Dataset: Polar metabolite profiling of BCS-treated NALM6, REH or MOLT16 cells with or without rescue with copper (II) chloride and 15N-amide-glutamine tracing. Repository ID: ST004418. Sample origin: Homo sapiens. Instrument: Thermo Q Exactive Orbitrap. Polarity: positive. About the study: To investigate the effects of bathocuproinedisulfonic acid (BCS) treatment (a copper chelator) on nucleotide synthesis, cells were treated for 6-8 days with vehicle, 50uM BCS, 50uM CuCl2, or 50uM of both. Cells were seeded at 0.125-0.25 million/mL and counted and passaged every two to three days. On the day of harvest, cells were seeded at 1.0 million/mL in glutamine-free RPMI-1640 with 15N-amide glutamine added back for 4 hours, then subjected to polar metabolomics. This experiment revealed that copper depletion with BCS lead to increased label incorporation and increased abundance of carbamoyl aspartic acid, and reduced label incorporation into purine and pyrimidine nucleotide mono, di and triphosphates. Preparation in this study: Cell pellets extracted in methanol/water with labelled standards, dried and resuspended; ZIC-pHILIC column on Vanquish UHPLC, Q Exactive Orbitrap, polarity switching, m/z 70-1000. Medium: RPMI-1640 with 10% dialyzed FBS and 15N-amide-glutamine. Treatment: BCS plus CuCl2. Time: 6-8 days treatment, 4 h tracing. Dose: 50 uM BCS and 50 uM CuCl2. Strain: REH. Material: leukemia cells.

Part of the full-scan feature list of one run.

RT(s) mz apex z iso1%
404 99.075 4.6e5 - -
404 139.074 3.9e5 - -
404 124.083 3.4e5 - -
404 154.990 1.1e5 - -
404 96.056 8.9e4 - -
406 100.063 6.9e5 - -
406 85.040 4.4e5 - -
406 146.045 3.6e5 - -
406 111.067 1.9e5 - -
406 98.048 1.4e5 - -
406 180.051 8.1e4 - -
406 365.090 7.4e4 - -
406 393.289 7.2e4 - -
407 434.934 7.2e5 1 16
407 128.144 1.1e5 - -
407 345.085 7.9e4 - -
409 460.042 2.1e5 - -
409 459.974 1.5e5 - -
409 90.548 1.5e5 - -
409 830.904 1.3e5 - -
409 203.139 1.1e5 - -
410 226.017 1.4e5 - -
410 182.045 1.4e5 - -
410 202.017 1.0e5 - -
410 201.051 9.2e4 - -
410 251.095 8.0e4 - -
410 188.056 7.9e4 - -
410 496.939 7.6e4 - -
411 134.081 1.2e5 - -
414 203.067 8.0e5 - -
414 161.092 5.3e5 - -
414 165.087 5.1e5 - -
414 247.092 4.1e5 - -
414 278.086 3.2e5 - -
414 168.077 2.9e5 - -
414 102.066 2.8e5 - -
414 293.097 2.7e5 - -
414 219.098 2.2e5 - -
414 200.104 1.9e5 - -
414 178.123 1.7e5 - -
414 171.088 1.7e5 - -
414 218.103 1.4e5 - -
414 150.066 1.3e5 - -
414 198.088 1.2e5 - -
414 100.051 1.1e5 - -
414 202.119 1.1e5 - -
414 410.101 1.1e5 - -
414 145.061 1.0e5 - -
414 233.114 9.7e4 - -
414 241.082 9.6e4 - -
414 196.109 9.2e4 - -
416 102.128 1.3e5 - -
416 200.056 8.2e4 - -
417 300.068 1.3e5 - -
417 120.060 9.8e4 - -
417 234.077 9.5e4 - -
417 513.086 8.6e4 - -
419 836.908 4.9e5 1 32
419 132.095 1.5e5 - -
419 852.883 1.5e5 - -
419 630.046 7.7e4 - -
422 103.039 3.7e5 - -
422 397.144 2.6e5 - -
422 120.062 1.9e5 - -
422 120.070 1.9e5 - -
422 90.091 1.5e5 - -
422 146.062 9.5e4 - -
423 440.942 2.3e5 - -
423 224.039 2.0e5 - -
423 247.109 1.7e5 - -
425 120.061 1.7e5 - -
425 220.095 1.5e5 - -
425 124.024 1.1e5 - -
425 337.103 8.3e4 - -
425 327.081 8.0e4 - -
426 165.051 8.8e5 1 9
426 206.078 1.9e5 - -
426 140.002 1.4e5 - -
426 183.062 1.4e5 - -
426 222.055 8.8e4 - -
426 722.506 8.8e4 - -
426 408.970 8.1e4 - -
428 181.029 4.4e5 - -
428 173.202 2.4e5 - -
428 436.141 1.8e5 - -
428 444.379 1.7e5 - -
428 457.303 1.0e5 - -
429 146.081 3.4e5 - -
429 295.053 1.6e5 - -
429 288.090 1.5e5 - -
429 161.165 9.6e4 - -
429 220.119 9.3e4 - -
429 135.102 7.4e4 - -
431 197.001 9.0e5 - -
431 155.974 1.8e5 - -
431 120.062 1.1e5 - -
432 243.110 1.1e5 - -
432 176.140 1.0e5 - -
434 100.112 7.1e5 - -
434 84.045 6.1e5 - -
